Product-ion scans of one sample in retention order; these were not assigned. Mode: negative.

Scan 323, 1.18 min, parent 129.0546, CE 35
strong (>30%): 59.0127 65.0133 72.0204 85.9881

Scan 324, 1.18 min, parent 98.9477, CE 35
strong (>30%): 98.9479
weak (<5%): 82.9529

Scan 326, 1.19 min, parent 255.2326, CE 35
strong (>30%): 255.2328

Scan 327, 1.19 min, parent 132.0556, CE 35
strong (>30%): 67.0289 91.0289 132.0556
medium (5-30%): 65.0133 81.0446 93.0001 105.0446
weak (<5%): 64.0181 67.8995 77.0131 127.1099

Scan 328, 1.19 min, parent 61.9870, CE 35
strong (>30%): 61.9872 61.9952
weak (<5%): 60.9919

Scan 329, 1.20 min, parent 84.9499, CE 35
strong (>30%): 84.9499
medium (5-30%): 68.9550

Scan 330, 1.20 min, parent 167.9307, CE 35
strong (>30%): 61.9871 82.9529
medium (5-30%): 81.9520
weak (<5%): 81.9604

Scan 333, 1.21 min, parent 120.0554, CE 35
strong (>30%): 120.0556
medium (5-30%): 79.0289
weak (<5%): 55.9822 61.9872 63.9198 65.0133 65.9974 74.9843 75.0162

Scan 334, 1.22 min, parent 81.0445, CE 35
strong (>30%): 81.0446
medium (5-30%): 64.0181 65.0133

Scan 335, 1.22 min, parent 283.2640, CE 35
strong (>30%): 283.2643
weak (<5%): 218.2699

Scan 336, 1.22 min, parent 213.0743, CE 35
strong (>30%): 213.0783
medium (5-30%): 63.9613 64.9691 147.1000 149.1157
weak (<5%): 65.9686 66.9649 92.0495 93.0528 136.0430 137.0466 141.0007 142.0044 146.0967 148.1124 156.0117 157.0155

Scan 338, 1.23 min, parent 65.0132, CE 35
strong (>30%): 65.0133
weak (<5%): 64.0055 64.9690

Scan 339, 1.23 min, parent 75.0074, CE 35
strong (>30%): 75.0075
medium (5-30%): 53.5036 59.9661 68.8112
weak (<5%): 68.8208

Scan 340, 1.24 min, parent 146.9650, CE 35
strong (>30%): 61.9871
medium (5-30%): 119.0240
weak (<5%): 105.0445 106.0397

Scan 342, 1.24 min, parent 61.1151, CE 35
strong (>30%): 60.9919

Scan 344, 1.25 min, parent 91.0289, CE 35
strong (>30%): 91.0289
medium (5-30%): 50.0024 74.9896
weak (<5%): 59.0126 59.9661 64.0180 65.0134 71.9612 75.9610 82.9114

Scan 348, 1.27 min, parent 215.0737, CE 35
strong (>30%): 215.0736
medium (5-30%): 65.9570 66.9649 147.0999 149.1156
weak (<5%): 64.9691 92.0493 93.0527 138.0386 139.0419 142.9964 143.9998 144.0081 158.0077 159.0106 171.0190 172.0033

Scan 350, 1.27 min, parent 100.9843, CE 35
strong (>30%): 56.9945 58.0286 60.9919 74.9926
medium (5-30%): 72.9989

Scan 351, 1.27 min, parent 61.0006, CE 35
strong (>30%): 60.9919

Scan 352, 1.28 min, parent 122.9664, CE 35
strong (>30%): 56.9946 81.0445 82.0286
medium (5-30%): 58.0286 59.9841 64.0181 65.0133 68.9802 71.9916 82.9528 94.8706 96.0442
weak (<5%): 56.0126 59.8923

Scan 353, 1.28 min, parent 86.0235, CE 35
strong (>30%): 86.0236
medium (5-30%): 62.6285 68.1847 68.8565 71.7145 72.4167 78.5116 83.1333

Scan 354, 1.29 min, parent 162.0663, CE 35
strong (>30%): 56.9946 121.0509 122.9665
medium (5-30%): 82.0398 136.0508 140.9772
weak (<5%): 61.9872 66.0086 95.0602 120.0440 120.0557

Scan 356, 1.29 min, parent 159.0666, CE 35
strong (>30%): 65.0133 78.9176 106.0398 118.9409 132.0556 159.0666
medium (5-30%): 61.9870 74.9925 90.0085 91.0289 93.0527 113.0960 115.0756 118.0399 119.0476 136.9516
weak (<5%): 57.0531 64.0179 76.9901 81.0446 89.0135 144.0433

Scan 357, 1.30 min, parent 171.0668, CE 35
strong (>30%): 65.0133 144.0558 171.0668
medium (5-30%): 89.0131 96.9588 105.0446 127.0753 129.0447 130.0399
weak (<5%): 64.0371 64.9742 65.9502 74.0785 81.0445 106.0394 127.1118

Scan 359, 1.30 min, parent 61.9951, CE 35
strong (>30%): 61.9872 61.9952
weak (<5%): 60.9920

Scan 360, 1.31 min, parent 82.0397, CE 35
strong (>30%): 82.0398
medium (5-30%): 65.9973 66.0086 66.9580
weak (<5%): 57.0663 62.9823 66.0167

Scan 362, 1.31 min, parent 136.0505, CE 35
strong (>30%): 65.0133 96.0317 106.0398 118.0400 136.0507
medium (5-30%): 51.0050 54.0473 62.9162 63.9613 67.0290 77.0135 81.0446 94.0399 95.0238

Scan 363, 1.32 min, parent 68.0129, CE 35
strong (>30%): 50.0024 68.0129
weak (<5%): 65.9973

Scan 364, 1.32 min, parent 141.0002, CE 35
strong (>30%): 74.9926
medium (5-30%): 63.9612 141.0003
weak (<5%): 65.9007 110.8928 114.0081 118.9517

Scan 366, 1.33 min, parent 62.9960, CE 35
strong (>30%): 62.9961
weak (<5%): 60.9919

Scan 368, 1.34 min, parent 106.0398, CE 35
strong (>30%): 106.0399
medium (5-30%): 64.0180 65.0133
weak (<5%): 59.9953 79.0289

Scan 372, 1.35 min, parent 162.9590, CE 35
strong (>30%): 56.9946 121.0509 122.9664
medium (5-30%): 82.0399 136.0504 140.9772 162.9592
weak (<5%): 65.0133 95.0602 120.0553

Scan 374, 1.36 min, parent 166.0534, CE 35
strong (>30%): 79.9561 166.0535
weak (<5%): 80.9639

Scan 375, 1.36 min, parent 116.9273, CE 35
strong (>30%): 116.9273
medium (5-30%): 99.9246
weak (<5%): 73.0283 90.0084

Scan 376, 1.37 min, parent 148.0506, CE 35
strong (>30%): 92.0493 146.0966 148.0506
medium (5-30%): 65.0133 65.9973 81.9825 85.9719 105.0448 106.0399 121.0394

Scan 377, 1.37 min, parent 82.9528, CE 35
strong (>30%): 82.9529
medium (5-30%): 66.9580

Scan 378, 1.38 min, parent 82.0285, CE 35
strong (>30%): 82.0286
medium (5-30%): 64.0180 65.9973 66.0085 66.9580
weak (<5%): 58.9880 65.0133 66.0102 66.0166

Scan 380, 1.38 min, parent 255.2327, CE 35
strong (>30%): 255.2328
weak (<5%): 255.0699 255.1066

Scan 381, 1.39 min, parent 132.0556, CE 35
strong (>30%): 67.0290 91.0289 132.0557
medium (5-30%): 64.0181 65.0133 77.0133 81.0446 105.0447
weak (<5%): 50.0024 93.0000 106.0398

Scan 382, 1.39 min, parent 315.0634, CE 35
strong (>30%): 315.0639
medium (5-30%): 70.9926 71.0490 151.0355 171.0421 191.0480 215.0319 218.0309 231.0611 248.9273 255.0449 271.1705 271.2083 275.0513 295.0570
weak (<5%): 65.9157 89.0381 158.8980 195.0260 211.0549 271.0976 302.0385

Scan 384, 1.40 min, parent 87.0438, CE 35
strong (>30%): 87.0439
weak (<5%): 60.0250 76.9175 83.9447

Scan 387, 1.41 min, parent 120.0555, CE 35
strong (>30%): 120.0556
weak (<5%): 61.9870 65.0132 65.9974 71.8759 72.9640 79.0289

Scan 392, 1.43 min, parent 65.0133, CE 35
strong (>30%): 65.0133
weak (<5%): 64.0054 64.9690

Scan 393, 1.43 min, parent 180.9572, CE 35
strong (>30%): 74.9926 140.9645
medium (5-30%): 158.9752
weak (<5%): 95.9749 96.9589 180.9579

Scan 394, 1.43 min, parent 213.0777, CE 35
strong (>30%): 213.0780
medium (5-30%): 63.9612 64.9690 147.0998 149.1155
weak (<5%): 65.9684 66.9649 92.0493 93.0527 136.0427 137.0464 141.0005 142.0042 146.0966 148.1121 156.0114 157.0153

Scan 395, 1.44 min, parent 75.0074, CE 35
strong (>30%): 75.0076
medium (5-30%): 59.9661
weak (<5%): 58.1391 60.6494 61.4042

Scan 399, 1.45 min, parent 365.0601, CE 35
strong (>30%): 365.0602
medium (5-30%): 59.0125 68.8882 161.0200 167.0314 181.0262 201.0329 203.7734 205.0101 216.9701 221.0386 225.0163 225.2200 241.0451 245.0234 245.9805 265.0292 285.0351 302.0172 305.0418 325.0483 345.0536

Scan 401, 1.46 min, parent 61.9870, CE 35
strong (>30%): 61.9872 61.9952
weak (<5%): 60.9920

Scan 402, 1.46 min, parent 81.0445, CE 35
strong (>30%): 81.0446
medium (5-30%): 64.0181 65.0133

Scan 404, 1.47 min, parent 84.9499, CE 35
strong (>30%): 84.9499
medium (5-30%): 68.9550

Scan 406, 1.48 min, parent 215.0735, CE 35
strong (>30%): 215.0736
medium (5-30%): 65.9570 66.9648 143.9998 144.0081 147.0998 149.1155
weak (<5%): 59.0126 92.0493 93.0527 94.0366 138.0386 139.0418 142.9965 151.1224 158.0073 159.0110 169.1585

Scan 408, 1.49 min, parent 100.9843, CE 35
strong (>30%): 56.9945 58.0286 60.9919 74.9924
medium (5-30%): 58.0820 84.9497

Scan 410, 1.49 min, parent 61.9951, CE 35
strong (>30%): 61.9872 61.9952
weak (<5%): 60.9919

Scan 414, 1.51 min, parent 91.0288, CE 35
strong (>30%): 91.0289
medium (5-30%): 50.0024 74.9896
weak (<5%): 59.9661 64.0180 65.0133 75.9611

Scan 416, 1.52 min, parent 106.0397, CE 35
strong (>30%): 106.0399
medium (5-30%): 64.0181 65.0133
weak (<5%): 59.9953 79.0289

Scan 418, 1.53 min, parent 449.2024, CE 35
strong (>30%): 83.0490 233.1027
medium (5-30%): 81.0333 145.0496 449.2028
weak (<5%): 127.0389

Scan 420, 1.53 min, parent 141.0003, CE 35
strong (>30%): 74.9926
medium (5-30%): 63.9612 141.0007
weak (<5%): 54.0338 58.9322 75.9933 93.9966

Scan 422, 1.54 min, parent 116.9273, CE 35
strong (>30%): 116.9273
medium (5-30%): 99.9245
weak (<5%): 73.0282 90.0085

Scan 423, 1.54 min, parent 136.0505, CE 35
strong (>30%): 118.0399 136.0506
medium (5-30%): 63.8929 65.0135 66.0316 106.8495 111.8938

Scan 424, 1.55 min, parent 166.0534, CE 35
strong (>30%): 79.9561 166.0535
weak (<5%): 80.9639

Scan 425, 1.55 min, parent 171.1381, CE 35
strong (>30%): 171.1382
weak (<5%): 59.0125 65.0133 89.0133 96.9589 105.0447 106.0401 127.0190 127.0753 129.0448 130.0399 144.0557 152.9985

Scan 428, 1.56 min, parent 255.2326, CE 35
strong (>30%): 255.2328
weak (<5%): 255.0692

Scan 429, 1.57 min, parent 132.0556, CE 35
strong (>30%): 67.0289 91.0289 132.0557
medium (5-30%): 50.0024 64.0180 65.0133 77.0131 81.0445 93.0001 105.0446
weak (<5%): 53.9890 97.0183 125.0804

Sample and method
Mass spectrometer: Q Exactive
Preparation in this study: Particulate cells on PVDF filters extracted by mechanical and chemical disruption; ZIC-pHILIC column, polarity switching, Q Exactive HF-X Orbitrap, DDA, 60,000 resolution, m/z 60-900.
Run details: method: HILIC negative mode DDA; run type: pooled QC; chromatography: HILIC; SeQuant ZIC- pHILIC (150 x 2.1mm,5um); material: Marine particulate matter
Title: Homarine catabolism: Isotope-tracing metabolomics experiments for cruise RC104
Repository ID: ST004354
